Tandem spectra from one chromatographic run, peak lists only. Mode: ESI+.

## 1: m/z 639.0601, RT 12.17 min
158.8310:65%,226.7581:52%,242.8857:47%,283.0223:100%,298.8782:49%,470.9129:54%,
568.8313:77%,569.8425:78%,635.0193:84%,635.9720:55%

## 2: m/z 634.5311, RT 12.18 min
158.8284:63%,226.7590:100%,227.7662:11%,329.9531:11%,608.8283:11%,630.9397:12%,
630.9847:16%,631.1727:10%,632.9163:18%,633.0036:35%

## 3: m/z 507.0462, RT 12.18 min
254.0671:47%,256.0454:28%,282.0744:100%,284.0522:32%,436.8674:43%,458.8206:28%,
492.1292:67%,504.0823:43%,504.9140:26%,505.1191:31%

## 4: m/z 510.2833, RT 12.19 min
254.0691:11%,259.0605:4%,282.0768:13%,284.0554:6%,440.9239:7%,492.1259:13%,
506.8932:18%,507.3660:6%,507.8942:8%,508.1132:100%

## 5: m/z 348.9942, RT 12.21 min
107.8656:40%,141.9858:32%,159.9773:34%,186.9344:41%,217.9670:36%,256.8897:44%,
265.7032:41%,278.8783:40%,345.8190:36%,346.8345:100%

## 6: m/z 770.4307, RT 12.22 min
158.8096:58%,430.4970:100%,498.4174:83%,500.4166:28%,566.3384:22%,634.2564:40%,
703.9291:20%,767.7815:19%,768.7300:22%,768.8525:28%

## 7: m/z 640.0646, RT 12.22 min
107.9782:78%,158.8123:69%,227.7364:42%,282.0483:40%,282.9929:100%,310.9862:68%,
568.7669:74%,597.2968:44%,607.2999:42%,638.0554:67%

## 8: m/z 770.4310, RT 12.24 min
108.0247:24%,158.8797:39%,226.8297:100%,227.8379:17%,294.7877:16%,362.7287:33%,
430.6831:41%,523.2043:12%,566.5797:21%,634.5267:25%

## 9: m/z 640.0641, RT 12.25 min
107.9087:35%,158.8829:37%,226.8316:51%,228.8374:29%,242.7930:35%,265.8246:41%,
283.1265:29%,568.9952:32%,637.1324:37%,640.0656:100%

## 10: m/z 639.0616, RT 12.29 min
158.8310:41%,226.7576:100%,283.0233:38%,466.1327:46%,498.4773:32%,520.1508:38%,
558.0894:44%,568.8414:73%,604.8781:32%,634.9251:45%

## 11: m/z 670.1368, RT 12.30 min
129.8776:43%,135.9956:54%,226.7588:100%,284.0207:38%,445.8694:39%,466.1273:51%,
557.8998:85%,558.9015:39%,666.8321:46%,667.8368:53%

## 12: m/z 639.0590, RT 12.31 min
129.8765:66%,158.8273:100%,227.7654:44%,231.8002:42%,265.7318:46%,283.0183:42%,
353.8585:47%,568.8286:80%,636.7706:54%,637.1092:47%

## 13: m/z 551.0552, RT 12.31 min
226.7652:27%,243.7289:28%,283.0728:33%,480.8528:100%,481.8611:44%,492.1318:39%,
508.1169:29%,509.1154:27%,548.0362:40%,549.0374:46%

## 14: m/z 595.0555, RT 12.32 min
158.8268:81%,226.7649:100%,282.0732:59%,310.0856:57%,524.8401:92%,552.9701:55%,
558.0732:72%,592.8575:80%,593.0419:69%,593.1472:72%

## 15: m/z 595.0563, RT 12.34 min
226.7558:41%,254.8468:31%,294.6795:34%,322.8423:30%,520.1332:34%,524.8347:100%,
525.8368:62%,552.9685:34%,554.9720:36%,561.8777:30%

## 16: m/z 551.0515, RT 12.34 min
135.9931:30%,141.9353:31%,154.9356:30%,198.8888:66%,279.0591:35%,296.0836:28%,
378.0457:46%,480.8448:100%,492.1295:75%,549.1125:34%

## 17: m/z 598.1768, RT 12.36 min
108.9901:13%,226.7593:28%,282.0746:12%,294.6827:17%,551.8501:12%,558.0813:35%,
559.0957:21%,594.8701:100%,595.1522:13%,595.8702:46%

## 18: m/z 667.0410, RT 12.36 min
158.8305:32%,226.7566:100%,283.0201:37%,311.0266:43%,445.8733:52%,557.8923:100%,
558.8965:51%,566.4080:40%,600.0246:34%,662.8724:41%

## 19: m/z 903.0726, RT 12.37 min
226.7568:100%,466.1390:21%,468.1411:13%,521.1328:13%,574.9297:15%,702.2584:26%,
830.8747:14%,838.0967:17%,843.0645:13%,866.7963:14%

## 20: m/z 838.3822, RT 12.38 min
158.8277:12%,226.7597:100%,294.6871:10%,498.4677:9%,566.4049:41%,634.3394:20%,
702.2623:27%,833.8949:10%,834.8927:9%,834.9474:10%

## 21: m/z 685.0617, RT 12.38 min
130.0459:12%,149.9995:15%,226.7586:12%,243.7368:7%,297.0253:7%,562.7487:8%,
572.9218:9%,663.0419:10%,680.8235:8%,682.8518:100%

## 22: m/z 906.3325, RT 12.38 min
158.8292:19%,226.7593:100%,494.1471:15%,498.4749:14%,566.4091:23%,634.3326:30%,
702.2714:19%,770.1920:18%,902.7997:34%,903.8029:26%

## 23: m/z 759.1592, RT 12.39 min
111.0293:46%,134.8895:60%,226.7571:92%,243.7296:45%,646.8939:89%,687.0132:50%,
754.8119:56%,755.8851:53%,756.3773:100%,756.8088:57%

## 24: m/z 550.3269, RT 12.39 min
135.9961:30%,158.8279:43%,254.0692:50%,480.8543:100%,492.1255:49%,508.1115:30%,
547.0164:30%,547.1325:39%,548.1098:31%,548.8104:38%

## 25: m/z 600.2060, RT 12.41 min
158.8305:100%,180.9355:37%,226.7585:92%,495.9023:35%,558.0913:74%,559.0790:59%,
596.8190:46%,596.8908:75%,597.8892:74%,598.4130:37%

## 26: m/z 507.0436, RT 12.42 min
254.0678:100%,255.0776:37%,282.0783:81%,284.0583:40%,286.0660:44%,436.8698:41%,
440.9277:45%,492.1281:89%,503.8799:39%,504.9141:45%

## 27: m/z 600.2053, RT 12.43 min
276.9547:34%,402.4080:46%,434.4678:34%,488.3228:39%,558.0288:49%,559.0287:50%,
566.3381:40%,596.7453:43%,596.8228:100%,597.8322:72%

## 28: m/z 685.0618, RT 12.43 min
146.0313:9%,149.9852:9%,230.8688:8%,265.7160:9%,268.9457:8%,311.9938:17%,
519.8237:13%,521.0762:10%,682.5191:8%,682.7789:100%

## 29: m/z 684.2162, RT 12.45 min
220.9730:9%,226.8291:8%,356.2045:9%,370.9659:8%,522.3301:8%,530.2083:9%,
666.2069:10%,682.1906:8%,682.2312:9%,684.2187:100%

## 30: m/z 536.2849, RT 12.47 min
129.9318:80%,226.8542:61%,264.1548:67%,265.8476:71%,284.1789:100%,285.1758:44%,
358.8782:48%,533.1257:79%,533.3452:41%,534.3447:43%

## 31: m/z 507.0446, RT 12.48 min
226.8605:50%,254.1724:93%,270.2044:61%,371.0027:63%,437.0483:77%,441.1065:89%,
492.3429:73%,504.3233:63%,505.0645:51%,505.3275:100%

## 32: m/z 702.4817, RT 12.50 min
158.8960:56%,226.8543:100%,294.8102:13%,362.7715:25%,430.7318:78%,432.7338:16%,
498.6911:13%,566.6435:19%,600.2342:18%,601.2402:16%

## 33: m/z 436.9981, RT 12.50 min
177.0521:75%,226.8572:68%,252.7763:74%,302.0507:63%,323.9149:62%,350.0523:71%,
366.9789:100%,371.0008:62%,371.0535:65%,433.5247:71%

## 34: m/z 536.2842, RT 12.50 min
128.8953:41%,226.8543:100%,265.8475:80%,280.1805:42%,284.1743:72%,362.7637:59%,
399.1237:45%,514.1674:44%,533.3376:45%,534.3289:60%

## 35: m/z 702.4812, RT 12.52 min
158.8790:41%,226.8280:100%,227.8322:8%,362.7310:30%,430.6781:69%,431.6834:13%,
566.5786:27%,600.1710:25%,601.1670:11%,700.2855:8%

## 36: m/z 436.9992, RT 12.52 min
184.7893:5%,206.9946:8%,216.8038:5%,277.0261:5%,320.6838:5%,321.6858:5%,
344.3873:6%,390.9979:6%,434.9833:7%,436.9964:100%

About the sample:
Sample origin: Cyanobacteria
MS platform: maXis
Preparation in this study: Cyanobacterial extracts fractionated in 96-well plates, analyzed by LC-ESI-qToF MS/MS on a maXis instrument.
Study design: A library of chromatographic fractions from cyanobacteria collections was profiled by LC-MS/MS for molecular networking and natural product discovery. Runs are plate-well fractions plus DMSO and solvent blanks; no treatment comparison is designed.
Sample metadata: method: LC-ESI-qToF MS/MS, maXis
Project: Cyanobacteria
